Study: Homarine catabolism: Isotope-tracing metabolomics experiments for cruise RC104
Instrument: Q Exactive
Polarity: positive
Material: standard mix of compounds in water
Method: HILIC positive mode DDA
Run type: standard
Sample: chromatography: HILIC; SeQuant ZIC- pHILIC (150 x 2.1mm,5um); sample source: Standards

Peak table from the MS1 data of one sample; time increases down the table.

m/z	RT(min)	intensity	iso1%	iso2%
147.0077	23.10	9.5e3	-	-
164.0532	23.12	3.3e4	-	-
142.0033	23.12	2.2e4	-	-
279.0011	23.12	2.1e4	-	-
123.0157	23.12	2.1e4	-	-
141.0401	23.12	1.9e4	-	-
74.0929	23.12	1.8e4	-	-
271.9737	23.12	1.3e4	-	-
192.9539	23.12	1.3e4	-	-
97.9855	23.12	1.2e4	-	-
94.0396	23.12	1.1e4	-	-
524.8967	23.12	7.8e3	-	-
74.0329	23.15	1.6e4	-	-
543.9411	23.15	1.5e4	-	-
228.1957	23.15	1.3e4	-	-
101.0349	23.15	1.1e4	-	-
141.0676	23.15	1.0e4	-	-
498.9501	23.17	1.7e4	-	-
237.0007	23.17	1.3e4	-	-
90.0554	23.17	1.0e4	-	-
88.0888	23.17	9.9e3	-	-
474.9484	23.17	8.1e3	-	-
225.0373	23.19	2.0e4	-	-
141.0613	23.19	1.8e4	-	-
97.0401	23.19	1.5e4	-	-
142.0644	23.19	1.5e4	-	-
164.0282	23.19	1.2e4	-	-
241.0225	23.19	1.2e4	-	-
262.0494	23.19	1.1e4	-	-
186.0165	23.19	9.9e3	-	-
94.0514	23.19	9.3e3	-	-
350.0166	23.19	9.1e3	-	-
280.9986	23.19	9.0e3	-	-
604.8940	23.19	8.2e3	-	-
453.9738	23.21	2.1e4	-	-
503.9111	23.21	2.0e4	-	-
158.0317	23.21	1.0e4	-	-
76.0399	23.21	9.2e3	-	-
201.0012	23.23	2.1e4	-	-
165.0120	23.23	1.5e4	-	-
97.0845	23.23	1.2e4	-	-
361.9189	23.23	1.0e4	-	-
88.0892	23.23	1.0e4	-	-
125.0470	23.25	2.8e4	-	-
257.9620	23.25	1.8e4	-	-
254.9986	23.25	1.7e4	-	-
648.8844	23.25	1.5e4	-	-
307.9562	23.25	1.5e4	-	-
182.0278	23.25	1.3e4	-	-
194.0774	23.25	1.1e4	-	-
245.0197	23.25	1.1e4	-	-
117.0055	23.25	1.0e4	-	-
290.9847	23.25	1.0e4	-	-
353.9809	23.28	1.4e4	-	-
178.0139	23.28	9.9e3	-	-
100.0184	23.28	7.4e3	-	-
168.0502	23.30	2.9e4	-	-
123.3939	23.30	2.7e4	-	-
512.8948	23.30	1.2e4	-	-
213.2824	23.30	1.0e4	-	-
394.0065	23.30	1.0e4	-	-
272.1426	23.30	9.1e3	-	-
373.9538	23.30	7.1e3	-	-
123.0660	23.32	2.2e4	-	-
663.8609	23.32	1.5e4	-	-
243.0163	23.32	1.5e4	-	-
88.1126	23.32	1.2e4	-	-
454.9604	23.32	1.1e4	-	-
123.0652	23.34	2.4e4	-	-
240.0140	23.34	2.4e4	-	-
242.9956	23.34	2.0e4	-	-
319.1147	23.34	1.7e4	-	-
300.9653	23.34	1.7e4	-	-
316.9952	23.34	1.5e4	-	-
228.0187	23.34	1.5e4	-	-
161.0131	23.34	1.2e4	-	-
603.8942	23.34	1.1e4	-	-
105.0449	23.34	1.1e4	-	-
184.0316	23.37	1.8e4	-	-
416.9778	23.37	1.6e4	-	-
203.0065	23.37	1.1e4	-	-
145.0188	23.37	9.6e3	-	-
142.1226	23.37	8.8e3	-	-
184.0373	23.39	1.8e4	-	-
202.0397	23.39	1.4e4	-	-
287.9510	23.39	1.4e4	-	-
256.9755	23.39	1.2e4	-	-
310.9877	23.39	9.9e3	-	-
415.9811	23.41	1.9e4	-	-
137.0559	23.41	1.7e4	-	-
269.9738	23.41	1.2e4	-	-
209.0701	23.41	1.1e4	-	-
198.9876	23.43	1.4e4	-	-
172.1524	23.43	1.4e4	-	-
232.1138	23.43	1.3e4	-	-
124.0499	23.43	1.2e4	-	-
182.0279	23.43	1.1e4	-	-
65.0117	23.43	1.0e4	-	-
112.0874	23.43	9.8e3	-	-
330.9648	23.43	9.2e3	-	-
